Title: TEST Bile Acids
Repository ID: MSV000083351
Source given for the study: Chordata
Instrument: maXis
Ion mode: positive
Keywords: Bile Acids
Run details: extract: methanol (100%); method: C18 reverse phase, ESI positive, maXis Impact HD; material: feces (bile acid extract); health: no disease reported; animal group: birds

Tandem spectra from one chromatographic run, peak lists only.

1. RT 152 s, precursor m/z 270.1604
mz, Relative
218.043, 4
219.020, 3
228.116, 5
228.890, 3
242.175, 3
268.142, 28
270.160, 100

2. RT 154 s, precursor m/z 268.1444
mz, Relative
132.083, 5
172.069, 4
226.097, 16
226.142, 4
227.098, 7
252.117, 8
268.147, 100

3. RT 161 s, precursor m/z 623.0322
mz, Relative
269.937, 4
287.947, 4
289.944, 6
290.928, 5
291.937, 5
331.953, 11
351.959, 6
353.956, 4
373.963, 4
393.970, 21
395.968, 4
413.975, 13
415.972, 11
455.989, 18
457.983, 6
475.993, 21
477.989, 35
478.989, 5
540.006, 100
541.009, 11
558.017, 33
559.020, 4
623.032, 93

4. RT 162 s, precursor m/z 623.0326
mz, Relative
269.936, 4
287.946, 4
289.943, 5
290.928, 5
329.957, 4
331.953, 12
351.960, 8
373.963, 5
393.970, 23
413.977, 13
415.971, 15
455.987, 19
457.985, 6
475.993, 24
477.989, 38
478.986, 4
540.006, 100
541.010, 12
558.017, 33
559.021, 4
623.032, 100

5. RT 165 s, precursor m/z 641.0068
mz, Relative
159.079, 11
169.092, 12
464.091, 12
539.996, 15
602.022, 100
603.018, 14
607.166, 12

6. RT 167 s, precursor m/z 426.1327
mz, Relative
136.076, 4
138.055, 3
164.069, 12
210.090, 5
212.107, 4
226.072, 4
227.080, 4
227.118, 14
228.099, 4
240.090, 12
241.097, 26
255.113, 98
256.097, 100
257.101, 19
266.082, 21
267.082, 4
268.084, 15
269.086, 5
283.107, 87
284.093, 36

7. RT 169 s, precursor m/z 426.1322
mz, Relative
136.075, 5
164.072, 12
210.095, 4
213.100, 3
226.072, 5
227.082, 4
227.119, 10
228.109, 3
238.087, 6
240.089, 17
241.097, 20
242.100, 5
255.113, 89
256.097, 100
257.101, 15
266.081, 13
268.083, 14
283.107, 82
284.093, 30
285.093, 5
408.117, 3

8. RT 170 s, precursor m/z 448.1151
mz, Relative
113.081, 4
122.059, 4
126.093, 4
148.003, 100
177.128, 4
210.092, 5
226.071, 7
227.122, 6
240.084, 11
241.096, 19
255.111, 48
257.131, 5
268.082, 6
269.084, 4
283.105, 21
284.101, 7
295.102, 6
305.089, 91
306.099, 12
307.089, 6
312.085, 4
318.107, 4
323.100, 13
324.107, 6
346.115, 4
412.083, 19
430.094, 11
431.102, 9

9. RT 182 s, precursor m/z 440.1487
mz, Relative
210.093, 5
212.107, 3
227.081, 4
227.116, 8
238.087, 5
240.089, 13
241.096, 4
255.113, 98
256.117, 19
266.081, 15
267.086, 5
268.083, 14
283.108, 100
284.114, 18
408.125, 3
409.121, 4

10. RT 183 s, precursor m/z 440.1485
mz, Relative
210.090, 3
227.085, 3
227.118, 8
238.085, 5
240.089, 9
241.096, 6
255.113, 100
256.116, 16
266.082, 15
268.084, 15
283.107, 86
284.111, 12
408.124, 4

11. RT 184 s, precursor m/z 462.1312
mz, Relative
133.096, 5
147.098, 5
148.004, 98
149.009, 9
151.115, 6
164.072, 5
213.106, 5
216.102, 4
240.087, 8
241.097, 4
255.112, 37
256.115, 7
263.093, 4
279.107, 7
283.110, 17
284.112, 9
295.111, 8
302.147, 5
305.091, 100
306.093, 15
314.816, 5
315.209, 4
323.104, 18
324.103, 7
346.112, 5
412.094, 25
413.103, 5
430.109, 21

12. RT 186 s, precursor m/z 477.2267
mz, Relative
126.023, 18
127.022, 6
135.080, 18
144.103, 6
145.100, 36
146.104, 5
147.082, 9
149.097, 8
161.051, 5
162.113, 22
163.113, 20
173.098, 14
187.111, 7
191.106, 100
192.109, 13
194.051, 6
199.982, 5
201.098, 5
201.126, 9
215.107, 7
229.121, 10
255.108, 5
257.124, 6
293.144, 6
352.215, 16
449.056, 7
464.079, 5
477.222, 18

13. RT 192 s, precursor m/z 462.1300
mz, Relative
148.004, 100
149.999, 5
240.087, 4
241.096, 10
255.112, 45
256.114, 9
266.082, 4
268.084, 6
283.107, 30
284.109, 5
304.106, 6
305.089, 82
306.092, 10
323.097, 15
324.097, 3
412.095, 19
430.103, 21

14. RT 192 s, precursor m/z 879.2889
mz, Relative
255.111, 10
283.108, 84
284.111, 15
408.122, 100
409.125, 21
410.123, 5

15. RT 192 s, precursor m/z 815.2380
mz, Relative
255.110, 27
266.084, 3
283.107, 100
284.112, 20
408.122, 36
409.125, 5

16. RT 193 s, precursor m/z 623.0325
mz, Relative
269.936, 4
289.943, 6
291.938, 4
331.954, 11
351.960, 8
353.956, 4
393.972, 21
395.966, 4
413.977, 13
415.972, 12
455.987, 18
457.983, 7
475.994, 20
477.990, 37
478.987, 4
540.005, 100
541.009, 11
558.016, 31
559.021, 5
623.033, 99

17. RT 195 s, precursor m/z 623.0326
mz, Relative
287.947, 4
289.943, 6
331.953, 9
351.960, 8
393.969, 20
413.976, 11
415.973, 13
455.987, 18
457.984, 5
475.992, 21
477.989, 36
478.988, 4
540.006, 93
541.009, 11
558.017, 31
559.018, 4
623.032, 100

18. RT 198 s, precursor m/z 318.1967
mz, Relative
110.106, 4
115.111, 4
133.084, 29
138.057, 7
146.093, 5
159.104, 4
177.113, 5
192.101, 4
195.116, 4
198.098, 4
213.104, 15
221.146, 5
226.075, 19
227.080, 6
228.100, 5
229.097, 19
240.087, 7
241.021, 4
241.099, 100
242.100, 14
255.113, 23
256.098, 56
257.100, 10
283.107, 50
284.110, 12
287.096, 4
287.137, 8
302.105, 5

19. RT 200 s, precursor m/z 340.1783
mz, Relative
104.063, 52
133.087, 100
139.093, 56
153.094, 68
177.112, 53
227.079, 53
251.017, 53
288.099, 63
310.928, 51
337.673, 86

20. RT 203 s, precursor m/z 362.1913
mz, Relative
120.010, 14
133.087, 31
178.116, 15
198.092, 14
226.082, 20
227.113, 20
241.096, 69
243.112, 14
255.113, 32
256.095, 30
259.112, 25
268.099, 52
269.094, 100
270.104, 27
273.128, 31
275.098, 18
283.109, 37
287.108, 38
287.140, 44
288.119, 30
301.119, 62
305.139, 14
311.103, 15
315.140, 13
329.147, 64
330.150, 21
331.136, 15
360.193, 17

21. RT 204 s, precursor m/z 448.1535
mz, Relative
105.034, 100
173.108, 5
174.091, 67
175.093, 11
201.102, 11
323.145, 4

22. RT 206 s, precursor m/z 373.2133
mz, Relative
102.070, 7
108.077, 7
122.064, 6
133.086, 100
134.089, 7
146.099, 6
175.097, 6
177.112, 80
178.112, 8
188.103, 11
195.124, 8
199.096, 8
217.100, 9
221.140, 9
239.149, 11
243.123, 7
261.129, 15
262.136, 8
276.039, 6
283.175, 18
284.176, 10
287.152, 9
295.110, 7
296.093, 6
305.154, 9
309.196, 7
371.217, 6

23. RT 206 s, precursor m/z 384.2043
mz, Relative
115.040, 3
121.088, 5
125.015, 5
133.085, 14
147.997, 4
177.110, 24
218.100, 6
233.068, 5
239.145, 4
243.134, 6
252.082, 4
266.242, 4
283.175, 4
296.156, 4
311.139, 13
322.143, 6
325.114, 4
331.100, 5
331.176, 6
340.140, 5
347.127, 4
355.128, 13
365.154, 3
381.698, 4
384.205, 100

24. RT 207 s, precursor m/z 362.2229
mz, Relative
119.090, 5
124.081, 10
133.083, 13
152.074, 7
153.126, 6
189.075, 8
200.990, 5
213.101, 8
227.116, 17
228.086, 15
229.097, 9
240.090, 17
241.096, 97
241.158, 5
245.123, 5
255.113, 68
256.094, 9
256.118, 6
268.083, 10
273.121, 39
274.128, 5
283.107, 100
286.091, 7
287.140, 43
301.121, 49
315.059, 5
315.130, 18
333.143, 22

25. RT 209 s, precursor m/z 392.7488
mz, Relative
111.075, 10
113.062, 17
123.074, 20
126.019, 24
131.067, 15
133.087, 100
146.101, 11
149.027, 16
166.082, 9
177.112, 70
178.118, 10
180.067, 9
187.106, 9
197.083, 27
199.126, 9
209.060, 10
217.107, 12
219.119, 11
221.140, 23
222.137, 14
241.095, 10
245.084, 8
261.131, 13
275.128, 8
277.036, 34
313.176, 10
315.137, 9
346.105, 8

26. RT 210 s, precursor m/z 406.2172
mz, Relative
126.024, 4
133.086, 13
134.089, 6
177.111, 14
178.120, 4
217.104, 4
221.141, 7
222.141, 3
229.094, 4
233.062, 3
239.152, 4
255.105, 3
277.097, 3
281.090, 3
283.103, 6
283.174, 9
284.110, 3
285.123, 4
286.123, 3
305.162, 3
309.181, 3
323.096, 3
372.109, 3
375.196, 3
403.715, 3
404.210, 4
404.268, 3
406.217, 100

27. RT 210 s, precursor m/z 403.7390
mz, Relative
113.063, 12
132.071, 9
133.086, 100
134.089, 14
135.093, 10
177.110, 53
180.072, 10
188.051, 10
218.096, 14
219.079, 10
221.138, 25
233.067, 10
251.080, 20
277.099, 16
278.106, 9
283.175, 23
284.175, 10
287.151, 9
303.138, 12
308.159, 12
309.192, 13
321.127, 15
331.169, 9
371.150, 11
375.195, 12
381.703, 16
391.198, 12

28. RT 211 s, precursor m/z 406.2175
mz, Relative
102.069, 7
111.074, 9
126.023, 7
133.086, 100
134.088, 10
177.113, 58
182.090, 3
190.051, 5
192.039, 5
195.128, 10
206.042, 4
221.142, 10
224.203, 6
239.150, 13
253.115, 5
255.113, 10
266.211, 4
270.121, 3
271.101, 5
273.112, 3
289.119, 5
303.133, 3
315.100, 4
342.147, 5
387.132, 4

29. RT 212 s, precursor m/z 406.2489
mz, Relative
102.071, 7
111.082, 4
115.075, 5
117.090, 5
124.080, 13
126.024, 7
126.062, 5
133.085, 100
151.079, 4
162.054, 5
177.111, 50
192.028, 10
205.132, 4
221.141, 9
224.200, 6
231.142, 8
239.097, 5
239.148, 9
242.210, 6
255.111, 10
257.092, 5
262.113, 6
283.103, 9
283.179, 15
289.130, 6
349.218, 9
365.140, 6
391.222, 5

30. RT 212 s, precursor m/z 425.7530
mz, Relative
126.024, 8
131.068, 17
133.085, 92
134.089, 10
175.094, 9
177.111, 100
207.057, 7
217.098, 7
221.136, 40
239.149, 11
251.081, 19
259.116, 9
262.131, 9
265.167, 6
277.091, 7
278.097, 10
281.112, 7
283.176, 24
284.131, 13
299.121, 7
347.168, 8
375.210, 7
391.188, 7
403.205, 14
406.130, 18
419.235, 8
423.145, 13
424.144, 6
